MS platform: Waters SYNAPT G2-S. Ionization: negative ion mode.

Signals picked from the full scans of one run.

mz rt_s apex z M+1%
258.991 14 2.6e2 - -
152.917 15 3.3e2 - -
304.913 19 2.5e2 - -
196.886 22 3.3e2 - -
239.903 25 2.6e2 - -
152.894 29 2.9e2 - -
254.917 29 2.7e2 - -
228.968 33 1.9e3 - -
130.983 33 6.9e2 - -
307.150 37 4.7e3 - -
145.098 37 1.2e3 - -
112.985 38 3.0e3 - -
135.029 38 2.5e3 - -
165.040 38 2.1e3 - -
215.032 38 1.5e3 - -
191.995 38 1.3e3 - -
154.017 38 4.5e2 - -
124.991 39 1.0e3 - -
217.029 39 5.5e2 - -
144.030 40 2.5e3 - -
451.110 40 2.3e3 - -
351.056 40 2.3e3 - -
152.001 40 2.2e3 - -
300.040 40 2.2e3 - -
191.056 40 1.5e3 - -
665.214 40 1.1e3 - -
835.282 40 8.5e2 - -
233.042 40 7.1e2 - -
182.012 40 6.7e2 - -
711.218 40 6.0e2 - -
308.097 40 4.2e2 - -
369.103 41 3.8e3 - -
273.028 41 3.3e3 - -
539.138 41 2.8e3 - -
466.123 41 1.8e3 - -
387.114 41 1.8e3 - -
113.024 41 1.4e3 - -
119.034 41 1.2e3 - -
701.191 41 9.5e2 - -
154.061 41 8.7e2 - -
187.108 41 7.2e2 - -
128.035 41 6.3e2 - -
267.070 41 3.7e2 - -
209.029 42 4.1e3 - -
111.020 42 3.0e3 - -
146.045 42 2.9e3 - -
351.097 42 2.9e3 - -
601.134 42 2.4e3 - -
159.030 42 2.3e3 - -
254.033 42 1.4e3 - -
158.045 42 1.3e3 - -
171.006 42 1.1e3 - -
316.114 42 1.1e3 - -
163.060 42 1.0e3 - -
253.049 42 8.1e2 - -
116.034 42 7.8e2 - -
194.995 42 6.5e2 - -
204.033 42 5.8e2 - -
747.266 42 5.4e2 - -
298.023 42 5.3e2 - -
101.024 43 4.8e3 - -
212.023 43 5.1e2 - -
650.984 44 2.9e3 - -
635.011 44 2.9e3 - -
427.010 44 2.0e3 - -
492.962 44 1.5e3 - -
191.443 44 1.3e3 - -
252.054 44 1.0e3 - -
111.221 44 8.0e2 - -
234.991 44 7.9e2 - -
188.056 44 7.0e2 - -
311.037 44 5.3e2 - -
578.906 44 4.7e2 - -
226.019 44 4.6e2 - -
481.941 44 4.0e2 - -
594.881 44 3.8e2 - -
191.319 44 3.6e2 - -
562.930 44 3.1e2 - -
383.046 46 4.1e3 1 14
435.958 46 3.2e3 - -
187.071 46 2.5e3 - -
191.366 46 1.2e3 - -
111.214 46 1.2e3 - -
191.398 46 9.8e2 - -
191.434 46 9.8e2 - -
191.457 46 7.9e2 - -
111.245 46 7.7e2 - -
473.915 46 6.0e2 - -
111.263 46 4.2e2 - -
331.947 46 4.2e2 - -
115.003 47 2.8e3 - -
235.040 47 2.1e3 - -
191.415 47 1.1e3 - -
331.125 47 8.3e2 - -
111.210 47 6.8e2 - -
191.406 47 5.3e2 - -
457.938 47 3.2e2 - -
208.028 48 1.9e3 - -
505.046 48 1.8e3 - -
489.072 48 1.8e3 - -
310.968 48 1.4e3 - -
391.032 48 1.3e3 - -
152.985 48 1.2e3 - -
540.950 48 8.1e2 - -
346.071 48 6.4e2 - -
339.032 48 6.0e2 - -
672.966 48 3.6e2 - -
338.016 48 3.0e2 - -
428.043 49 3.5e3 1 14
103.039 49 2.3e3 - -
273.027 49 1.9e3 - -
271.057 49 1.5e3 - -
348.924 49 6.6e2 - -
359.156 49 5.6e2 - -
181.016 49 4.4e2 - -
266.034 49 3.6e2 - -
260.969 49 3.1e2 - -
199.024 50 4.7e3 - -
257.113 50 4.2e3 - -
155.034 50 4.1e3 - -
327.071 50 2.6e3 - -
190.071 50 2.3e3 - -
156.029 50 2.0e3 - -
127.039 50 1.8e3 - -
290.087 50 8.9e2 - -
446.030 50 7.5e2 - -
111.044 50 6.6e2 - -
200.056 50 6.3e2 - -
462.005 50 5.5e2 - -
279.070 50 3.3e2 - -
275.037 50 2.6e2 - -
173.056 51 4.2e3 - -
130.050 51 3.4e3 - -
145.025 51 2.6e3 - -
160.061 51 2.3e3 - -
195.050 51 1.8e3 - -
165.018 51 1.5e3 - -
204.087 51 1.5e3 - -
174.040 51 1.4e3 - -
140.034 51 1.3e3 - -
110.024 51 9.3e2 - -
158.045 51 7.4e2 - -
142.050 51 7.2e2 - -
203.066 51 6.8e2 - -
114.055 51 4.0e2 - -
287.040 52 4.0e3 1 13
245.077 52 3.4e3 - -
113.023 52 2.7e3 - -
256.092 52 2.3e3 - -
329.087 52 2.0e3 - -
131.034 52 1.7e3 - -
397.005 52 8.4e2 - -
155.045 52 7.4e2 - -
690.204 52 7.3e2 - -
359.047 52 4.9e2 - -
186.040 52 4.2e2 - -
388.037 53 4.8e3 - -
124.040 53 3.6e3 - -
389.108 53 2.8e3 1 23
191.001 53 2.3e3 - -
323.043 53 2.1e3 - -
141.019 53 1.8e3 - -
236.022 53 1.7e3 - -
160.033 53 1.7e3 - -
313.113 53 1.2e3 - -
206.011 53 1.2e3 1 17
300.072 53 1.2e3 - -
263.022 53 1.1e3 - -
249.054 53 9.9e2 - -
216.050 53 7.9e2 - -
182.996 53 5.4e2 - -
307.065 53 5.0e2 - -
286.054 53 3.0e2 - -
218.012 54 1.8e3 - -
133.050 54 1.4e3 - -
244.975 54 1.3e3 - -
234.991 54 8.8e2 - -
227.022 54 8.7e2 - -
279.018 54 8.4e2 - -
184.957 54 5.0e2 - -
312.021 54 3.3e2 - -
281.027 55 3.1e3 - -
170.045 55 2.6e3 - -
384.980 55 2.4e3 - -
252.017 55 1.0e3 - -
102.055 55 9.8e2 - -
297.001 55 8.3e2 - -
567.054 55 3.8e2 - -
369.006 57 3.8e3 - -
210.043 57 2.7e3 - -
347.024 57 2.2e3 - -
325.017 57 1.3e3 - -
189.004 57 1.0e3 - -
367.034 57 9.5e2 - -
477.088 57 4.5e2 - -
387.017 58 2.7e3 - -
477.124 58 2.4e3 1 23
338.048 58 2.0e3 - -
435.958 58 1.5e3 - -
130.998 58 1.4e3 - -
343.027 58 1.1e3 - -
402.990 58 1.0e3 - -
417.035 58 3.8e2 - -
440.950 58 3.0e2 - -
421.001 59 4.0e3 - -
418.108 59 2.9e3 - -
245.012 59 2.9e3 - -
219.991 59 2.5e3 - -
173.092 59 2.4e3 - -
442.983 59 2.0e3 - -
216.098 59 2.0e3 - -
206.996 59 1.9e3 - -
306.919 59 1.7e3 1 9
458.956 59 1.4e3 - -
373.038 59 1.2e3 - -
368.058 59 1.2e3 - -
331.067 59 1.2e3 - -
284.937 59 7.2e2 - -
389.009 59 6.8e2 - -
131.082 59 6.8e2 - -
154.998 59 6.1e2 - -
396.053 59 4.4e2 - -
419.118 60 3.8e3 - -
467.090 60 2.5e3 - -
322.893 60 1.8e3 - -
219.007 60 1.5e3 - -
403.098 60 1.3e3 - -
100.076 60 7.6e2 - -
345.972 60 6.8e2 - -
343.032 60 6.4e2 - -
271.056 60 3.1e2 - -
195.032 61 4.2e3 - -
142.050 61 2.6e3 - -
187.071 61 2.1e3 - -
102.055 61 2.1e3 - -
299.135 61 1.7e3 - -
181.011 61 1.5e3 - -
151.039 61 1.4e3 - -
188.985 61 1.4e3 - -
148.032 61 1.2e3 - -
169.050 61 9.1e2 - -
383.119 61 8.6e2 - -
345.040 61 7.4e2 - -
126.056 61 5.5e2 - -
274.984 61 4.0e2 - -
223.027 61 2.6e2 - -
123.007 61 2.6e2 - -
455.085 62 4.7e3 - -
315.071 62 4.3e3 1 17
470.093 62 3.6e3 - -
524.111 62 3.5e3 - -
243.061 62 2.0e3 - -
100.040 62 1.9e3 - -
259.045 62 1.1e3 - -
472.148 62 1.1e3 - -
186.040 62 1.0e3 - -
321.081 62 8.2e2 - -
109.028 62 5.2e2 - -
115.003 62 5.1e2 - -
291.067 62 4.5e2 - -
419.042 62 4.2e2 - -
306.898 62 3.8e2 - -
290.924 62 3.5e2 - -
180.066 63 3.9e3 - -
189.039 63 3.7e3 - -
293.033 63 1.6e3 - -
364.125 63 1.5e3 - -
329.051 63 1.4e3 - -
551.161 63 1.2e3 - -
202.071 63 1.1e3 - -
238.038 63 7.0e2 - -
177.039 63 6.7e2 - -
234.006 63 4.5e2 - -
158.081 63 4.3e2 - -
292.049 63 3.3e2 - -
290.087 63 3.3e2 - -
282.005 64 5.0e3 - -
113.024 64 4.7e3 1 7
297.978 64 4.4e3 - -
201.088 64 2.5e3 - -
160.061 64 2.3e3 - -
279.071 64 1.5e3 - -
231.098 64 1.2e3 - -
303.082 64 1.0e3 - -
295.059 64 7.1e2 - -
439.065 64 7.0e2 - -
163.040 64 5.6e2 - -
150.970 64 3.4e2 - -
351.119 65 4.5e3 - -
168.980 65 1.5e3 - -
253.038 65 1.3e3 - -
296.116 65 1.1e3 - -
131.034 65 9.9e2 - -
236.057 65 7.5e2 - -
341.146 65 3.1e2 - -
276.016 65 2.6e2 - -
581.171 66 4.5e3 1 18
173.986 66 2.8e3 - -
234.991 66 2.5e3 - -
217.976 66 2.3e3 - -
257.077 66 2.1e3 - -
418.109 66 2.0e3 - -
227.114 66 1.6e3 - -
310.095 66 1.4e3 - -
257.027 66 1.1e3 - -
203.996 66 1.0e3 - -
128.071 66 9.7e2 - -
193.035 66 7.3e2 - -
239.067 66 7.1e2 - -
103.039 66 6.8e2 - -
163.025 66 3.9e2 - -
142.050 68 4.8e3 - -
100.040 68 2.3e3 - -
190.965 68 1.9e3 - -
305.053 68 1.7e3 - -
218.995 68 1.7e3 - -
145.013 68 1.5e3 - -
272.040 68 1.4e3 - -
295.103 68 1.2e3 - -
117.055 68 1.2e3 - -
135.029 68 9.4e2 - -
286.103 68 9.0e2 - -
325.053 68 8.9e2 - -
225.051 68 8.5e2 - -
218.049 68 7.5e2 - -
304.102 68 6.9e2 - -
314.098 68 5.6e2 - -
138.019 68 4.5e2 - -
345.047 68 4.2e2 - -
207.013 68 4.1e2 - -
282.064 68 3.5e2 - -
357.085 69 2.7e3 - -
457.156 69 2.4e3 - -
226.002 69 2.1e3 - -
134.046 69 1.9e3 - -
286.003 69 1.9e3 - -
300.072 69 1.9e3 - -
257.060 69 1.9e3 - -
188.002 69 1.7e3 - -
424.048 69 1.6e3 - -
280.085 69 1.2e3 - -
165.055 69 1.1e3 - -
206.045 69 1.0e3 - -
232.082 69 8.8e2 - -
262.039 69 8.0e2 - -
312.071 69 7.0e2 - -
246.097 69 4.8e2 - -
353.049 69 4.7e2 - -
199.072 69 4.3e2 - -
292.086 69 3.7e2 - -
183.065 69 3.7e2 - -
206.996 70 4.1e3 - -
493.081 70 3.4e3 - -
130.050 70 2.5e3 - -
204.087 70 1.8e3 - -
217.034 70 1.7e3 - -
199.023 70 1.0e3 - -
222.043 70 1.0e3 - -
155.034 70 9.3e2 - -
348.087 70 6.7e2 - -
247.081 70 6.7e2 - -
602.244 70 6.6e2 - -
181.012 70 6.4e2 - -
121.029 70 5.8e2 - -
127.039 70 4.4e2 - -
151.984 70 3.6e2 - -
124.040 70 3.1e2 - -
200.055 71 4.5e3 - -
156.066 71 1.3e3 - -
234.043 71 8.7e2 - -
152.035 71 6.5e2 - -
196.985 71 5.3e2 - -
335.044 71 5.3e2 - -
663.129 71 3.8e2 - -
314.019 71 3.8e2 - -
244.082 71 3.2e2 - -
288.108 71 3.2e2 - -
367.026 71 3.0e2 - -
260.022 72 4.3e3 - -
301.055 72 4.1e3 1 15
218.066 72 3.6e3 - -
267.108 72 3.3e3 - -
402.994 72 2.9e3 - -
170.045 72 2.2e3 - -
329.050 72 1.9e3 - -
227.103 72 1.8e3 - -
187.024 72 1.4e3 - -
272.076 72 1.4e3 - -
126.056 72 8.2e2 - -
254.067 72 8.0e2 - -
491.003 72 6.5e2 - -
323.036 72 5.0e2 - -
120.012 72 4.8e2 - -
266.980 72 4.1e2 - -
138.055 72 3.5e2 - -
338.056 72 3.4e2 - -
176.935 72 3.3e2 - -
361.075 72 2.9e2 - -
226.987 73 2.0e3 - -
223.108 73 1.9e3 - -
